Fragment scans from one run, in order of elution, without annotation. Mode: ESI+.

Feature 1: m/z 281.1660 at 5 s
| m/z | rel. int. |
|---|---|
| 121.0279 | 55 |
| 149.0224 | 551 |
| 150.0259 | 711 |
| 151.0276 | 999 |
| 205.0855 | 47 |
| 206.0877 | 87 |
| 207.0905 | 218 |
| 281.1646 | 289 |

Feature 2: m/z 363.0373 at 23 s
| m/z | rel. int. |
|---|---|
| 131.0074 | 39 |
| 276.9998 | 546 |
| 363.0372 | 999 |

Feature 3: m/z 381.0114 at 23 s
| m/z | rel. int. |
|---|---|
| 135.0025 | 732 |
| 186.9978 | 31 |
| 217.0053 | 82 |
| 217.0827 | 106 |
| 299.0079 | 999 |
| 299.1208 | 33 |
| 321.1171 | 51 |
| 381.0110 | 293 |

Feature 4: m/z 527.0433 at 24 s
| m/z | rel. int. |
|---|---|
| 276.9995 | 282 |
| 363.0386 | 964 |
| 445.0406 | 716 |
| 527.0455 | 999 |

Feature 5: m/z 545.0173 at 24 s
| m/z | rel. int. |
|---|---|
| 135.0019 | 259 |
| 186.9957 | 59 |
| 217.0084 | 40 |
| 217.0806 | 33 |
| 268.9982 | 87 |
| 299.0087 | 598 |
| 299.1244 | 31 |
| 365.0359 | 52 |
| 381.0117 | 234 |
| 463.0134 | 363 |
| 463.1325 | 32 |
| 463.2836 | 41 |
| 536.3753 | 32 |
| 545.0179 | 999 |

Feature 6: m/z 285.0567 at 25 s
| m/z | rel. int. |
|---|---|
| 104.9917 | 77 |
| 120.9661 | 466 |
| 186.9942 | 45 |
| 198.0942 | 35 |
| 202.9690 | 999 |
| 203.0651 | 44 |
| 225.0362 | 138 |
| 226.0913 | 30 |
| 227.0811 | 32 |
| 228.0907 | 92 |
| 241.0798 | 111 |
| 243.1131 | 214 |

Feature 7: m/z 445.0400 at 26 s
| m/z | rel. int. |
|---|---|
| 276.9991 | 424 |
| 363.0373 | 999 |
| 445.0412 | 732 |

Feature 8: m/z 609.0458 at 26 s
| m/z | rel. int. |
|---|---|
| 276.9981 | 66 |
| 329.1511 | 65 |
| 331.0692 | 48 |
| 333.1256 | 42 |
| 362.9569 | 47 |
| 363.0365 | 725 |
| 384.9056 | 42 |
| 425.1395 | 101 |
| 445.0338 | 391 |
| 445.0511 | 197 |
| 466.9227 | 53 |
| 527.0456 | 999 |
| 527.2167 | 68 |
| 609.0432 | 871 |

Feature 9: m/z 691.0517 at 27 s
| m/z | rel. int. |
|---|---|
| 159.1354 | 204 |
| 363.0369 | 282 |
| 409.1654 | 722 |
| 410.1678 | 638 |
| 411.1664 | 807 |
| 413.2690 | 320 |
| 445.0373 | 615 |
| 527.0466 | 840 |
| 527.1059 | 218 |
| 629.2208 | 206 |
| 630.9548 | 195 |
| 682.4871 | 271 |
| 688.7679 | 182 |
| 691.0551 | 999 |

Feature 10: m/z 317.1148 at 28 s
| m/z | rel. int. |
|---|---|
| 135.0800 | 20 |
| 212.1327 | 21 |
| 225.0898 | 18 |
| 227.1155 | 27 |
| 241.0990 | 25 |
| 242.1056 | 24 |
| 255.1137 | 33 |
| 257.0526 | 18 |
| 283.1059 | 45 |
| 299.1396 | 213 |
| 299.2128 | 19 |
| 300.1396 | 41 |
| 300.1669 | 21 |
| 317.1149 | 999 |

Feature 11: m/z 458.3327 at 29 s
| m/z | rel. int. |
|---|---|
| 71.0626 | 22 |
| 89.0607 | 32 |
| 103.0753 | 22 |
| 133.0852 | 37 |
| 147.1003 | 46 |
| 161.1153 | 22 |
| 191.1276 | 24 |
| 205.1396 | 26 |
| 249.1665 | 22 |
| 365.2586 | 21 |
| 413.1787 | 38 |
| 423.3143 | 31 |
| 441.3087 | 440 |
| 458.3347 | 999 |

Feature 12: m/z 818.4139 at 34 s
| m/z | rel. int. |
|---|---|
| 119.0855 | 97 |
| 281.1381 | 60 |
| 387.1810 | 313 |
| 404.2076 | 221 |
| 415.2122 | 999 |
| 432.2385 | 563 |
| 818.4142 | 289 |

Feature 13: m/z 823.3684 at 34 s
| m/z | rel. int. |
|---|---|
| 409.1637 | 286 |
| 437.1947 | 999 |
| 823.3701 | 296 |

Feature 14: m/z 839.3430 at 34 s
| m/z | rel. int. |
|---|---|
| 425.1365 | 295 |
| 437.1911 | 35 |
| 453.1687 | 999 |
| 839.3422 | 264 |

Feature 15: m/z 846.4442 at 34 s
| m/z | rel. int. |
|---|---|
| 119.0857 | 128 |
| 135.0807 | 52 |
| 281.1391 | 127 |
| 295.1180 | 42 |
| 397.2022 | 42 |
| 415.2119 | 999 |
| 432.2385 | 562 |
| 846.4440 | 198 |

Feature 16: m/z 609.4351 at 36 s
| m/z | rel. int. |
|---|---|
| 89.0635 | 15 |
| 133.0859 | 27 |
| 145.1188 | 15 |
| 159.1360 | 22 |
| 177.1133 | 16 |
| 189.1480 | 15 |
| 203.1615 | 24 |
| 249.1615 | 14 |
| 279.1785 | 17 |
| 437.2028 | 24 |
| 549.2465 | 12 |
| 600.9218 | 72 |
| 601.4384 | 24 |
| 609.4328 | 999 |

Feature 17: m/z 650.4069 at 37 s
| m/z | rel. int. |
|---|---|
| 119.0828 | 30 |
| 219.1726 | 506 |
| 264.1767 | 25 |
| 415.2108 | 138 |
| 650.4072 | 999 |

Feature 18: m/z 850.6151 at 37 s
| m/z | rel. int. |
|---|---|
| 415.2094 | 14 |
| 416.2190 | 47 |
| 417.2160 | 67 |
| 418.2213 | 45 |
| 419.2259 | 18 |
| 433.2405 | 27 |
| 434.2455 | 38 |
| 435.2458 | 25 |
| 436.2463 | 11 |
| 437.1937 | 354 |
| 833.5913 | 18 |
| 850.6123 | 999 |

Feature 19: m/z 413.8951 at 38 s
| m/z | rel. int. |
|---|---|
| 59.0517 | 308 |
| 88.1166 | 242 |
| 91.0560 | 127 |
| 119.0830 | 146 |
| 119.0929 | 422 |
| 123.1157 | 222 |
| 160.1391 | 338 |
| 203.1668 | 381 |
| 285.1344 | 451 |
| 323.1868 | 360 |
| 396.0328 | 399 |
| 396.3059 | 646 |
| 397.2904 | 999 |
| 397.3173 | 399 |

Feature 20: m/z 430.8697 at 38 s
| m/z | rel. int. |
|---|---|
| 105.0711 | 69 |
| 119.0867 | 161 |
| 129.0533 | 74 |
| 133.0644 | 999 |
| 279.1253 | 279 |
| 297.1336 | 939 |
| 297.2160 | 71 |
| 367.3018 | 104 |
| 377.2932 | 107 |
| 395.2936 | 331 |
| 413.1938 | 105 |
| 413.3013 | 116 |
| 414.1927 | 98 |
| 415.2122 | 249 |

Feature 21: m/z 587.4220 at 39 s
| m/z | rel. int. |
|---|---|
| 89.0618 | 19 |
| 133.0835 | 17 |
| 147.0995 | 15 |
| 159.1357 | 17 |
| 173.0777 | 23 |
| 177.1131 | 18 |
| 189.1458 | 16 |
| 191.1254 | 16 |
| 203.1656 | 18 |
| 371.2280 | 18 |
| 437.1965 | 107 |
| 578.9114 | 94 |
| 579.4147 | 23 |
| 587.4240 | 999 |

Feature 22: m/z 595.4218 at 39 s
| m/z | rel. int. |
|---|---|
| 89.0608 | 21 |
| 133.0833 | 22 |
| 145.1224 | 25 |
| 159.1384 | 15 |
| 177.1082 | 12 |
| 189.1491 | 18 |
| 191.1321 | 12 |
| 203.1626 | 18 |
| 206.9929 | 17 |
| 437.1988 | 30 |
| 535.1601 | 392 |
| 578.1539 | 12 |
| 586.9108 | 66 |
| 595.4208 | 999 |

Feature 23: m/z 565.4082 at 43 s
| m/z | rel. int. |
|---|---|
| 59.0520 | 16 |
| 89.0613 | 14 |
| 115.1126 | 14 |
| 133.0858 | 14 |
| 145.1226 | 20 |
| 147.1016 | 21 |
| 159.1366 | 27 |
| 177.1127 | 12 |
| 189.1509 | 13 |
| 191.1254 | 16 |
| 203.1660 | 26 |
| 205.1409 | 12 |
| 556.8981 | 125 |
| 565.4085 | 999 |

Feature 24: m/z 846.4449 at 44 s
| m/z | rel. int. |
|---|---|
| 119.0858 | 124 |
| 135.0808 | 50 |
| 281.1395 | 121 |
| 295.1190 | 38 |
| 397.2025 | 42 |
| 415.2122 | 999 |
| 432.2391 | 521 |
| 846.4453 | 183 |

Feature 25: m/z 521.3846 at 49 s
| m/z | rel. int. |
|---|---|
| 89.0628 | 28 |
| 203.1617 | 29 |
| 205.1398 | 25 |
| 416.2164 | 28 |
| 437.2076 | 33 |
| 438.1991 | 34 |
| 439.2018 | 195 |
| 459.1773 | 213 |
| 459.1992 | 46 |
| 461.1856 | 61 |
| 503.4095 | 34 |
| 504.2260 | 39 |
| 512.8727 | 142 |
| 521.3890 | 999 |

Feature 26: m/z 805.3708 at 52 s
| m/z | rel. int. |
|---|---|
| 391.1752 | 128 |
| 437.1942 | 999 |
| 805.3680 | 403 |

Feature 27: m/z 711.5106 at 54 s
| m/z | rel. int. |
|---|---|
| 119.0844 | 17 |
| 145.1238 | 15 |
| 147.1006 | 12 |
| 191.1282 | 13 |
| 281.1488 | 14 |
| 415.2166 | 79 |
| 416.2191 | 121 |
| 432.2488 | 22 |
| 433.2357 | 14 |
| 433.2530 | 24 |
| 437.1923 | 51 |
| 702.9879 | 29 |
| 703.4881 | 17 |
| 711.5035 | 999 |

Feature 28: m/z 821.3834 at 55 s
| m/z | rel. int. |
|---|---|
| 407.1841 | 816 |
| 437.1950 | 999 |
| 479.2470 | 33 |
| 821.3852 | 581 |

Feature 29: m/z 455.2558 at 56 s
| m/z | rel. int. |
|---|---|
| 59.0626 | 210 |
| 119.0846 | 28 |
| 120.0896 | 14 |
| 304.1498 | 7 |
| 402.3052 | 7 |
| 420.3145 | 6 |
| 438.2345 | 57 |
| 455.2565 | 999 |

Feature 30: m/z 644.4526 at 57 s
| m/z | rel. int. |
|---|---|
| 230.2483 | 999 |
| 365.1384 | 96 |
| 366.1399 | 120 |
| 644.4554 | 618 |

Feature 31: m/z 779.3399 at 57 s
| m/z | rel. int. |
|---|---|
| 365.1364 | 753 |
| 437.1945 | 999 |
| 779.3442 | 388 |

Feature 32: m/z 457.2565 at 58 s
| m/z | rel. int. |
|---|---|
| 59.0621 | 108 |
| 119.0843 | 38 |
| 133.1000 | 45 |
| 135.0805 | 27 |
| 161.1312 | 184 |
| 177.1275 | 13 |
| 180.9818 | 9 |
| 337.2054 | 51 |
| 404.3200 | 17 |
| 422.3321 | 23 |
| 439.3490 | 15 |
| 440.2628 | 13 |
| 440.3511 | 26 |
| 457.2550 | 999 |

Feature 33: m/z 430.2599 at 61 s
| m/z | rel. int. |
|---|---|
| 88.1124 | 910 |
| 119.0867 | 29 |
| 133.0638 | 173 |
| 251.1293 | 152 |
| 395.3145 | 28 |
| 413.1977 | 94 |
| 413.2271 | 34 |
| 430.2610 | 999 |

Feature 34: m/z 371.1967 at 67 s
| m/z | rel. int. |
|---|---|
| 59.0622 | 995 |
| 145.0989 | 46 |
| 157.1016 | 53 |
| 185.1294 | 82 |
| 221.1519 | 41 |
| 268.2611 | 132 |
| 268.9786 | 95 |
| 275.2740 | 46 |
| 354.2636 | 57 |
| 371.1948 | 999 |

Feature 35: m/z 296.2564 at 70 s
| m/z | rel. int. |
|---|---|
| 121.0270 | 30 |
| 149.0226 | 999 |
| 205.0854 | 159 |
| 279.1565 | 285 |
| 296.2549 | 324 |

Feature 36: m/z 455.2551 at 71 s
| m/z | rel. int. |
|---|---|
| 59.0625 | 477 |
| 119.0890 | 55 |
| 319.2747 | 37 |
| 337.2056 | 19 |
| 395.1754 | 35 |
| 395.2178 | 50 |
| 395.3439 | 29 |
| 397.1992 | 40 |
| 401.3374 | 48 |
| 419.3265 | 21 |
| 419.3570 | 66 |
| 437.3654 | 31 |
| 446.8301 | 99 |
| 455.2551 | 999 |

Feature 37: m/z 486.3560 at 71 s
| m/z | rel. int. |
|---|---|
| 88.1131 | 294 |
| 391.3445 | 17 |
| 397.3498 | 18 |
| 399.2510 | 31 |
| 405.3607 | 27 |
| 405.3801 | 17 |
| 415.3575 | 168 |
| 433.3688 | 162 |
| 441.2256 | 13 |
| 451.3787 | 118 |
| 468.3174 | 34 |
| 469.2520 | 32 |
| 469.3854 | 90 |
| 486.3523 | 999 |

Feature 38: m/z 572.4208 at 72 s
| m/z | rel. int. |
|---|---|
| 59.0511 | 30 |
| 59.0633 | 25 |
| 147.1034 | 26 |
| 159.1382 | 30 |
| 191.1322 | 38 |
| 239.1614 | 37 |
| 274.2789 | 28 |
| 295.2378 | 28 |
| 519.4117 | 29 |
| 537.4178 | 54 |
| 555.4244 | 51 |
| 555.4525 | 28 |
| 563.9043 | 109 |
| 572.4218 | 999 |

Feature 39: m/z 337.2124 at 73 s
| m/z | rel. int. |
|---|---|
| 59.0624 | 999 |
| 119.0844 | 31 |
| 133.0647 | 58 |
| 187.1087 | 61 |
| 279.0944 | 75 |
| 337.2133 | 718 |

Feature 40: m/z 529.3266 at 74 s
| m/z | rel. int. |
|---|---|
| 59.0620 | 76 |
| 307.2282 | 27 |
| 440.3653 | 20 |
| 456.2896 | 30 |
| 469.1671 | 32 |
| 476.3810 | 39 |
| 494.3855 | 71 |
| 494.4182 | 29 |
| 512.4125 | 38 |
| 516.2993 | 48 |
| 520.3691 | 20 |
| 520.3893 | 45 |
| 520.8818 | 39 |
| 529.3309 | 999 |

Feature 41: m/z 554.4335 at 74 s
| m/z | rel. int. |
|---|---|
| 279.2286 | 70 |
| 371.2986 | 60 |
| 379.2903 | 54 |
| 389.3482 | 54 |
| 465.3705 | 81 |
| 483.3852 | 62 |
| 496.3245 | 145 |
| 496.3448 | 65 |
| 501.3956 | 435 |
| 519.4059 | 999 |
| 536.4181 | 91 |
| 537.4165 | 534 |
| 542.3248 | 159 |
| 554.4312 | 661 |

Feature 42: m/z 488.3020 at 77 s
| m/z | rel. int. |
|---|---|
| 119.0847 | 384 |
| 133.0648 | 145 |
| 135.0807 | 147 |
| 231.1013 | 72 |
| 249.1120 | 179 |
| 281.1346 | 151 |
| 391.3479 | 144 |
| 415.2078 | 596 |
| 417.3710 | 175 |
| 435.3838 | 157 |
| 453.3877 | 162 |
| 471.2798 | 875 |
| 471.3329 | 76 |
| 488.3076 | 999 |

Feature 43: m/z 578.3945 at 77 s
| m/z | rel. int. |
|---|---|
| 184.0724 | 143 |
| 502.3275 | 67 |
| 520.3394 | 999 |
| 578.3929 | 153 |

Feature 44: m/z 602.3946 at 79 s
| m/z | rel. int. |
|---|---|
| 184.0731 | 108 |
| 526.3287 | 51 |
| 544.3410 | 999 |
| 602.3934 | 171 |

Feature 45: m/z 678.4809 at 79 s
| m/z | rel. int. |
|---|---|
| 89.0598 | 10 |
| 133.0852 | 19 |
| 177.1132 | 12 |
| 291.2361 | 28 |
| 335.2606 | 13 |
| 502.2477 | 16 |
| 539.3126 | 20 |
| 542.3293 | 9 |
| 558.2751 | 14 |
| 616.1765 | 10 |
| 618.1882 | 33 |
| 618.3092 | 135 |
| 661.4477 | 143 |
| 678.4786 | 999 |

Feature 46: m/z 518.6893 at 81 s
| m/z | rel. int. |
|---|---|
| 88.1115 | 176 |
| 104.1051 | 158 |
| 184.0729 | 988 |
| 281.2403 | 197 |
| 415.2010 | 148 |
| 455.1897 | 999 |
| 455.2154 | 167 |
| 456.1982 | 227 |
| 473.1895 | 272 |
| 483.3051 | 199 |
| 483.3614 | 159 |
| 488.2766 | 200 |
| 500.3091 | 160 |
| 502.3312 | 162 |

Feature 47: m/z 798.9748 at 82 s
| m/z | rel. int. |
|---|---|
| 104.1071 | 21 |
| 455.1911 | 6 |
| 502.3404 | 10 |
| 509.7807 | 7 |
| 520.3480 | 10 |
| 539.3170 | 50 |
| 539.8063 | 6 |
| 542.3256 | 8 |
| 796.4457 | 9 |
| 798.9807 | 999 |

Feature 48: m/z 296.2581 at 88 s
| m/z | rel. int. |
|---|---|
| 149.0231 | 999 |
| 205.0859 | 193 |
| 279.1594 | 237 |
| 296.2579 | 108 |

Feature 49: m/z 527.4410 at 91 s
| m/z | rel. int. |
|---|---|
| 59.0624 | 240 |
| 104.1078 | 41 |
| 240.1003 | 41 |
| 337.2986 | 34 |
| 386.2823 | 36 |
| 455.1920 | 33 |
| 467.1489 | 40 |
| 468.2867 | 68 |
| 469.3173 | 31 |
| 497.7766 | 57 |
| 502.3351 | 76 |
| 509.2840 | 51 |
| 510.3908 | 33 |
| 527.4388 | 999 |

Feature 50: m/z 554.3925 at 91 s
| m/z | rel. int. |
|---|---|
| 184.0728 | 319 |
| 478.3307 | 43 |
| 496.3403 | 999 |
| 554.3927 | 188 |

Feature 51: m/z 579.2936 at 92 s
| m/z | rel. int. |
|---|---|
| 184.0716 | 56 |
| 301.1413 | 999 |
| 503.3293 | 34 |
| 519.3257 | 96 |
| 520.3393 | 80 |
| 521.3401 | 691 |
| 579.2944 | 289 |

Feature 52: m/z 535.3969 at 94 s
| m/z | rel. int. |
|---|---|
| 59.0636 | 24 |
| 104.1078 | 34 |
| 255.1587 | 31 |
| 339.2489 | 143 |
| 475.1680 | 75 |
| 475.2245 | 41 |
| 476.2264 | 281 |
| 479.2623 | 32 |
| 500.3831 | 64 |
| 517.3806 | 46 |
| 518.3230 | 25 |
| 518.3845 | 57 |
| 526.8893 | 23 |
| 535.3975 | 999 |

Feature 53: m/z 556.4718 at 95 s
| m/z | rel. int. |
|---|---|
| 89.0603 | 111 |
| 133.0860 | 218 |
| 177.1114 | 154 |
| 184.0724 | 43 |
| 221.1396 | 43 |
| 283.1761 | 33 |
| 327.2023 | 46 |
| 371.2282 | 999 |
| 497.3440 | 86 |
| 498.3460 | 516 |
| 503.4087 | 122 |
| 521.4186 | 414 |
| 526.3043 | 56 |
| 539.4218 | 369 |

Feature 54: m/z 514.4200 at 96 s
| m/z | rel. int. |
|---|---|
| 89.0611 | 30 |
| 133.0865 | 48 |
| 177.1114 | 33 |
| 223.1302 | 22 |
| 327.1997 | 56 |
| 328.2068 | 119 |
| 329.2039 | 156 |
| 425.3736 | 21 |
| 443.3779 | 51 |
| 443.3986 | 48 |
| 461.3971 | 50 |
| 479.4064 | 79 |
| 497.3981 | 84 |
| 514.4185 | 999 |

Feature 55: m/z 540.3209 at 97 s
| m/z | rel. int. |
|---|---|
| 104.1099 | 47 |
| 437.1978 | 282 |
| 469.3824 | 42 |
| 478.3241 | 60 |
| 487.3866 | 41 |
| 487.4249 | 39 |
| 496.3406 | 94 |
| 504.4212 | 78 |
| 505.3967 | 79 |
| 505.4288 | 114 |
| 522.4238 | 375 |
| 523.4069 | 94 |
| 523.4338 | 43 |
| 540.3193 | 999 |

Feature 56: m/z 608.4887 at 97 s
| m/z | rel. int. |
|---|---|
| 277.2175 | 117 |
| 279.2321 | 145 |
| 387.3250 | 89 |
| 443.3603 | 51 |
| 447.3276 | 51 |
| 461.3681 | 55 |
| 473.3622 | 58 |
| 521.3494 | 80 |
| 537.4357 | 59 |
| 555.4397 | 375 |
| 573.4515 | 999 |
| 573.4907 | 63 |
| 591.4639 | 824 |
| 608.4830 | 610 |

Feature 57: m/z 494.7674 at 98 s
| m/z | rel. int. |
|---|---|
| 136.9297 | 146 |
| 184.0723 | 508 |
| 229.0097 | 126 |
| 375.1884 | 107 |
| 431.1788 | 173 |
| 431.1955 | 173 |
| 435.1783 | 809 |
| 436.1711 | 231 |
| 440.3550 | 116 |
| 441.3625 | 291 |
| 458.3850 | 178 |
| 459.3849 | 772 |
| 476.3877 | 302 |
| 477.3711 | 999 |

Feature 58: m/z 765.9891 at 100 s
| m/z | rel. int. |
|---|---|
| 459.2464 | 209 |
| 518.3221 | 999 |
| 519.3241 | 49 |
| 765.9891 | 279 |

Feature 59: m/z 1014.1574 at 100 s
| m/z | rel. int. |
|---|---|
| 459.2485 | 278 |
| 460.2491 | 38 |
| 518.3221 | 999 |
| 519.3239 | 319 |
| 1014.1577 | 849 |

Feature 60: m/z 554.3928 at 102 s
| m/z | rel. int. |
|---|---|
| 184.0732 | 121 |
| 478.3300 | 81 |
| 496.3403 | 999 |
| 554.3946 | 144 |

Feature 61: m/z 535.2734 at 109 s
| m/z | rel. int. |
|---|---|
| 59.0625 | 115 |
| 255.1549 | 99 |
| 283.1909 | 18 |
| 339.2522 | 72 |
| 435.1558 | 24 |
| 475.2406 | 18 |
| 476.2268 | 37 |
| 476.2611 | 15 |
| 499.3755 | 17 |
| 504.3436 | 25 |
| 517.3766 | 23 |
| 518.2675 | 98 |
| 518.3992 | 31 |
| 535.2766 | 999 |

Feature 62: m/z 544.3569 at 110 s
| m/z | rel. int. |
|---|---|
| 104.1072 | 125 |
| 146.9809 | 64 |
| 339.2887 | 94 |
| 485.2638 | 999 |

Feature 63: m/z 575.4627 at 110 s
| m/z | rel. int. |
|---|---|
| 149.0215 | 30 |
| 205.0850 | 21 |
| 206.0897 | 15 |
| 279.1599 | 40 |
| 279.2333 | 32 |
| 280.1625 | 44 |
| 389.3372 | 16 |
| 403.3547 | 14 |
| 445.3658 | 11 |
| 461.3664 | 12 |
| 539.4455 | 32 |
| 557.4586 | 168 |
| 558.2961 | 27 |
| 575.4628 | 999 |

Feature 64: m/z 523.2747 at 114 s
| m/z | rel. int. |
|---|---|
| 86.0969 | 36 |
| 104.1076 | 241 |
| 105.1101 | 65 |
| 125.0000 | 52 |
| 184.0737 | 999 |
| 185.0768 | 297 |
| 340.2937 | 62 |
| 446.2749 | 33 |
| 505.3496 | 622 |
| 521.6964 | 59 |

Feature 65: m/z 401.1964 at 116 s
| m/z | rel. int. |
|---|---|
| 59.0645 | 20 |
| 171.1201 | 10 |
| 267.1584 | 49 |
| 319.1174 | 10 |
| 319.1881 | 38 |
| 319.1993 | 72 |
| 341.1006 | 17 |
| 341.1804 | 65 |
| 341.1998 | 22 |
| 352.2935 | 10 |
| 359.1895 | 14 |
| 366.2941 | 14 |
| 383.3383 | 14 |
| 401.1997 | 999 |

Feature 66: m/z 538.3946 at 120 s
| m/z | rel. int. |
|---|---|
| 259.0125 | 31 |
| 467.3914 | 77 |
| 473.2589 | 31 |
| 480.3457 | 999 |
| 485.2621 | 52 |
| 485.4007 | 124 |
| 503.4114 | 334 |
| 521.4201 | 319 |
| 532.3400 | 114 |

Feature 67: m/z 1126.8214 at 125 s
| m/z | rel. int. |
|---|---|
| 473.2584 | 32 |
| 532.3372 | 783 |
| 533.3414 | 128 |
| 534.3431 | 62 |
| 1126.8229 | 999 |

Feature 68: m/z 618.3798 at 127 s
| m/z | rel. int. |
|---|---|
| 88.1127 | 310 |
| 531.2725 | 35 |
| 616.4061 | 11 |
| 618.3780 | 999 |

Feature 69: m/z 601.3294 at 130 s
| m/z | rel. int. |
|---|---|
| 59.0673 | 7 |
| 71.0617 | 145 |
| 119.0838 | 6 |
| 321.2357 | 8 |
| 323.1540 | 6 |
| 323.2783 | 13 |
| 345.2119 | 40 |
| 373.2543 | 7 |
| 481.1247 | 8 |
| 531.2905 | 32 |
| 583.3699 | 7 |
| 583.4660 | 8 |
| 599.3958 | 9 |
| 601.3281 | 999 |

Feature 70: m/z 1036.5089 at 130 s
| m/z | rel. int. |
|---|---|
| 397.2036 | 50 |
| 531.2748 | 999 |
| 548.3015 | 521 |
| 1036.5138 | 486 |

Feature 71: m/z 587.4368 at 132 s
| m/z | rel. int. |
|---|---|
| 101.1060 | 28 |
| 263.2421 | 30 |
| 264.2400 | 38 |
| 279.2291 | 32 |
| 281.2429 | 74 |
| 282.2491 | 103 |
| 290.2383 | 27 |
| 300.2589 | 44 |
| 317.2674 | 78 |
| 318.2738 | 83 |
| 534.4633 | 53 |
| 552.4714 | 141 |
| 570.4803 | 140 |
| 587.4283 | 999 |

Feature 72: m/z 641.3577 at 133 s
| m/z | rel. int. |
|---|---|
| 111.0905 | 460 |
| 153.1377 | 23 |
| 301.2097 | 25 |
| 531.2968 | 27 |
| 581.2333 | 28 |
| 581.3599 | 119 |
| 581.4100 | 20 |
| 581.4285 | 49 |
| 583.2643 | 31 |
| 599.4405 | 21 |
| 600.4015 | 21 |
| 605.2322 | 21 |
| 639.3513 | 29 |
| 641.3604 | 999 |

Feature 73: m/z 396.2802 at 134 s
| m/z | rel. int. |
|---|---|
| 133.1006 | 54 |
| 171.1163 | 46 |
| 189.1638 | 42 |
| 203.1800 | 94 |
| 259.2396 | 43 |
| 269.2263 | 228 |
| 287.2371 | 370 |
| 295.1944 | 999 |
| 313.2052 | 47 |
| 336.2244 | 52 |
| 355.2176 | 121 |
| 361.2755 | 42 |
| 379.2844 | 473 |
| 379.3262 | 46 |

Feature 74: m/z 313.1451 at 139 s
| m/z | rel. int. |
|---|---|
| 91.0551 | 442 |
| 121.0313 | 35 |
| 149.0224 | 699 |
| 205.0856 | 301 |
| 239.0737 | 38 |
| 295.1953 | 999 |
| 313.1486 | 534 |

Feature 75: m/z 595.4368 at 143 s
| m/z | rel. int. |
|---|---|
| 279.2338 | 62 |
| 317.1165 | 29 |
| 391.3578 | 85 |
| 405.3717 | 66 |
| 435.3492 | 93 |
| 477.3901 | 27 |
| 523.4451 | 28 |
| 541.4639 | 44 |
| 542.4647 | 31 |
| 559.4718 | 287 |
| 560.4784 | 154 |
| 577.4846 | 593 |
| 578.4859 | 65 |
| 595.4340 | 999 |

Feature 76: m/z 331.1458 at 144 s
| m/z | rel. int. |
|---|---|
| 91.0535 | 60 |
| 98.9842 | 57 |
| 149.0218 | 50 |
| 205.1002 | 57 |
| 206.0873 | 75 |
| 220.1260 | 717 |
| 225.0724 | 56 |
| 235.1492 | 699 |
| 236.1181 | 85 |
| 237.1602 | 53 |
| 251.1527 | 105 |
| 313.1399 | 63 |
| 314.1527 | 125 |
| 331.1478 | 999 |

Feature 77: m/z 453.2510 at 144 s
| m/z | rel. int. |
|---|---|
| 319.1970 | 999 |
| 393.2331 | 387 |
| 418.3456 | 89 |

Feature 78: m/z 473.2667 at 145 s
| m/z | rel. int. |
|---|---|
| 59.0627 | 171 |
| 157.1242 | 12 |
| 413.2640 | 20 |
| 432.1948 | 10 |
| 438.9299 | 15 |
| 456.3640 | 11 |
| 456.3836 | 16 |
| 473.2670 | 999 |

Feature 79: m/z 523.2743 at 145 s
| m/z | rel. int. |
|---|---|
| 59.0621 | 118 |
| 104.1093 | 32 |
| 184.0719 | 178 |
| 185.0735 | 48 |
| 235.1515 | 40 |
| 327.2068 | 30 |
| 403.2121 | 265 |
| 421.2210 | 54 |
| 469.4192 | 45 |
| 487.4179 | 123 |
| 505.3452 | 85 |
| 505.4268 | 183 |
| 506.3628 | 57 |
| 523.2739 | 999 |

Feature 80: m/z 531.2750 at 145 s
| m/z | rel. int. |
|---|---|
| 119.0856 | 375 |
| 133.0646 | 83 |
| 235.1480 | 30 |
| 243.1046 | 14 |
| 263.1275 | 67 |
| 279.1234 | 20 |
| 307.1180 | 47 |
| 380.1968 | 15 |
| 397.2050 | 97 |
| 411.1808 | 69 |
| 471.3090 | 22 |
| 472.3121 | 91 |
| 531.2757 | 999 |

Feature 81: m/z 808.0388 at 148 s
| m/z | rel. int. |
|---|---|
| 487.2790 | 164 |
| 546.3544 | 999 |
| 808.0346 | 301 |

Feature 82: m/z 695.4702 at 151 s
| m/z | rel. int. |
|---|---|
| 104.1075 | 66 |
| 554.3357 | 999 |
| 554.8417 | 68 |
| 562.3195 | 40 |
| 580.5414 | 110 |
| 605.1968 | 55 |
| 635.4547 | 106 |
| 664.2706 | 34 |
| 695.4642 | 570 |

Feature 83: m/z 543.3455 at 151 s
| m/z | rel. int. |
|---|---|
| 104.1063 | 59 |
| 162.9449 | 8 |
| 341.3069 | 25 |
| 459.2227 | 27 |
| 472.4235 | 8 |
| 484.2540 | 12 |
| 490.4352 | 11 |
| 503.2383 | 16 |
| 506.2887 | 19 |
| 506.3605 | 104 |
| 513.8066 | 43 |
| 525.4565 | 8 |
| 526.4650 | 8 |
| 543.3455 | 999 |

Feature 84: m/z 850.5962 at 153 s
| m/z | rel. int. |
|---|---|
| 465.2344 | 103 |
| 487.2806 | 81 |
| 546.3542 | 402 |
| 568.3371 | 45 |
| 850.5885 | 999 |

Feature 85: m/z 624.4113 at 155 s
| m/z | rel. int. |
|---|---|
| 59.0629 | 116 |
| 504.2963 | 51 |
| 553.4236 | 28 |
| 553.4752 | 29 |
| 562.3032 | 46 |
| 562.3255 | 49 |
| 564.3387 | 41 |
| 571.4699 | 71 |
| 589.4393 | 65 |
| 589.4874 | 67 |
| 589.5184 | 52 |
| 607.4656 | 148 |
| 622.4280 | 34 |
| 624.4181 | 999 |

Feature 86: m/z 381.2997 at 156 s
| m/z | rel. int. |
|---|---|
| 102.1293 | 67 |
| 289.2572 | 125 |
| 321.2109 | 999 |
| 339.2226 | 46 |
| 363.3205 | 53 |
| 381.3001 | 356 |

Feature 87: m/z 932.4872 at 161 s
| m/z | rel. int. |
|---|---|
| 581.2429 | 88 |
| 637.3069 | 999 |
| 654.3345 | 579 |
| 932.4859 | 174 |

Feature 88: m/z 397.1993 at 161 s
| m/z | rel. int. |
|---|---|
| 119.0856 | 460 |
| 133.0628 | 43 |
| 133.0691 | 23 |
| 135.0811 | 47 |
| 173.0908 | 34 |
| 199.1079 | 30 |
| 207.1099 | 37 |
| 263.1260 | 246 |
| 315.2197 | 36 |
| 337.1635 | 27 |
| 337.2947 | 109 |
| 362.3046 | 29 |
| 379.3145 | 43 |
| 397.2021 | 999 |

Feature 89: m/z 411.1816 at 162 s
| m/z | rel. int. |
|---|---|
| 59.0641 | 103 |
| 133.0630 | 800 |
| 133.0879 | 113 |
| 195.1243 | 103 |
| 197.1235 | 155 |
| 296.1942 | 84 |
| 309.2076 | 309 |
| 310.2143 | 999 |
| 351.2527 | 92 |
| 370.2460 | 102 |
| 379.3310 | 95 |
| 393.3452 | 97 |
| 393.3820 | 162 |
| 394.3495 | 324 |

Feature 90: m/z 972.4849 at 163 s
| m/z | rel. int. |
|---|---|
| 581.2441 | 118 |
| 637.3081 | 999 |
| 638.3088 | 63 |
| 654.3343 | 386 |
| 972.4850 | 365 |

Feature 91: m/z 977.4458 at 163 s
| m/z | rel. int. |
|---|---|
| 659.2877 | 754 |
| 660.2941 | 58 |
| 977.4382 | 999 |

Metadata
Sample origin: Homo sapiens
Material: serum
Method: positive mode QTOF
Time: baseline
Clinical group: fatty liver disease (NAFLD)
Treatment: subcutaneous leptin
Study: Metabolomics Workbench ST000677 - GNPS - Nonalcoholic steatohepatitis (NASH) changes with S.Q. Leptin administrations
